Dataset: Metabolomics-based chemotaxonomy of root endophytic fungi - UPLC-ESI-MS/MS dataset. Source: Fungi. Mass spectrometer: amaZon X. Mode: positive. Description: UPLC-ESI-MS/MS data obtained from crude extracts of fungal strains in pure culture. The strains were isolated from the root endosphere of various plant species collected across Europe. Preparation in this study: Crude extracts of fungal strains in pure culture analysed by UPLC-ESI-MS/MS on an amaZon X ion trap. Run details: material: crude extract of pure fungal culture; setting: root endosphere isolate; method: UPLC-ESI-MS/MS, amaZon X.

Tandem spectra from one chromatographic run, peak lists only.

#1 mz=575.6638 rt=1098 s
313.3047   96, 334.2735   76, 352.1502   93, 352.3646   57, 474.9114   71, 494.0094   78, 513.7316   96, 528.5270   55, 530.4515   62, 538.4470   67, 544.4355   77, 547.9293   87, 551.7559   52, 552.1079   54, 555.0240   100, 555.8085   53, 556.3144   85, 557.2592   61, 558.3911   76, 559.4509   51, 565.8351   64, 574.0759   53

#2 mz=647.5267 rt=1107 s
234.9662   10, 329.1675   16, 347.1031   14, 385.2176   38, 441.2494   100, 441.4308   20, 442.2492   81, 508.8965   9, 554.5543   10, 563.4282   11, 591.3216   59, 592.2082   10, 605.1427   11, 606.3895   10, 609.5759   11, 616.2089   14, 625.8675   10, 628.7012   12, 629.3414   14, 630.9108   11, 633.0236   9, 636.6865   15

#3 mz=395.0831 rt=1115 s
125.1218   13, 134.1075   40, 217.0294   14, 251.1534   53, 253.0743   15, 267.1440   34, 268.1585   71, 269.1617   61, 306.0607   15, 307.2289   15, 311.2498   16, 322.1548   35, 323.1667   31, 334.1221   18, 335.1539   52, 336.2660   13, 350.0424   13, 375.2405   33, 376.2578   100, 377.2873   54, 377.6982   26, 393.1205   20

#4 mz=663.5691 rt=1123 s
495.2981   24, 496.2216   15, 523.4399   10, 549.2166   12, 551.2844   73, 552.2527   31, 602.1121   12, 602.6263   12, 603.0195   5, 607.2991   100, 607.5893   8, 608.3250   15, 615.6306   5, 616.5371   5, 616.8544   5, 617.5528   11, 618.6062   4, 624.6077   4, 641.4127   5, 643.6368   5, 647.3646   7, 648.4518   7

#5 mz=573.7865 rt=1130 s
511.7241   16, 513.7380   97, 514.2990   6, 514.7061   14, 525.7540   27, 526.8182   11, 527.7609   100, 528.2069   9, 528.7383   17, 529.2003   5, 531.8051   5, 532.1807   6, 532.4548   9, 532.8859   11, 533.1532   7, 533.4802   11, 533.9719   10, 534.3513   7, 534.6205   5, 535.1467   6, 535.4868   9, 536.2799   5

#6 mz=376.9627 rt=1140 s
157.0594   14, 169.0393   15, 171.0585   17, 183.1288   10, 185.0612   12, 195.1158   15, 197.0372   14, 249.0674   14, 250.0604   10, 251.1075   100, 252.1074   10, 253.2138   16, 291.1362   11, 293.1720   25, 307.1266   11, 312.1158   9, 332.8446   23, 353.7798   14, 354.9541   10, 361.1889   14, 361.9621   10, 374.4299   9

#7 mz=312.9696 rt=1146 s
109.0612   100, 123.1475   47, 124.1079   46, 147.0979   18, 170.9539   19, 191.1795   26, 219.2422   29, 221.2097   31, 237.1556   47, 239.1781   19, 248.9709   58, 251.9284   17, 257.2180   68, 267.7436   20, 269.8032   26, 289.7330   25, 293.0151   22, 293.1947   27, 294.7105   23, 295.0845   22, 304.3751   37, 309.2517   18

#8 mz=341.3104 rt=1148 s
103.0399   68, 109.1260   43, 115.0530   46, 117.0685   38, 123.1463   36, 124.1158   31, 129.0218   28, 141.0962   29, 142.1156   39, 176.0845   42, 183.9907   39, 188.9277   33, 265.2090   96, 267.2725   36, 283.1693   70, 285.2369   100, 295.8743   41, 311.7611   56, 312.2346   45, 312.7721   29, 322.3831   35, 325.8911   31

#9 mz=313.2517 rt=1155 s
103.1269   21, 104.0233   13, 109.0692   100, 110.1124   25, 111.1041   28, 115.0844   16, 123.1670   36, 125.1469   13, 205.0530   11, 214.9593   11, 219.0217   15, 233.1054   12, 238.2720   15, 253.9215   11, 256.0604   20, 257.1922   34, 267.0711   17, 284.8273   23, 286.7083   11, 289.7360   30, 294.0223   13, 301.0972   12

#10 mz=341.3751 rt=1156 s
111.1331   88, 121.0996   31, 123.0738   100, 136.9703   55, 164.9836   33, 187.1780   36, 205.0530   44, 241.2790   85, 281.0175   37, 285.2483   92, 286.1469   31, 294.7566   45, 312.8109   38, 312.9647   33, 313.2278   85, 320.3657   33, 320.8658   62, 321.8325   92, 322.2734   36, 324.0583   29, 324.8491   33, 331.1781   53

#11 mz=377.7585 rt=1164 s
145.1462   30, 157.0357   55, 159.1317   28, 171.0590   56, 183.1580   31, 189.1780   23, 197.0194   32, 199.1924   43, 239.1437   24, 245.0973   23, 251.1158   100, 252.0694   53, 254.1061   27, 277.1362   26, 289.2719   23, 293.1644   69, 295.1711   29, 308.9139   26, 309.2059   43, 319.0460   26, 336.8347   25, 360.0543   33
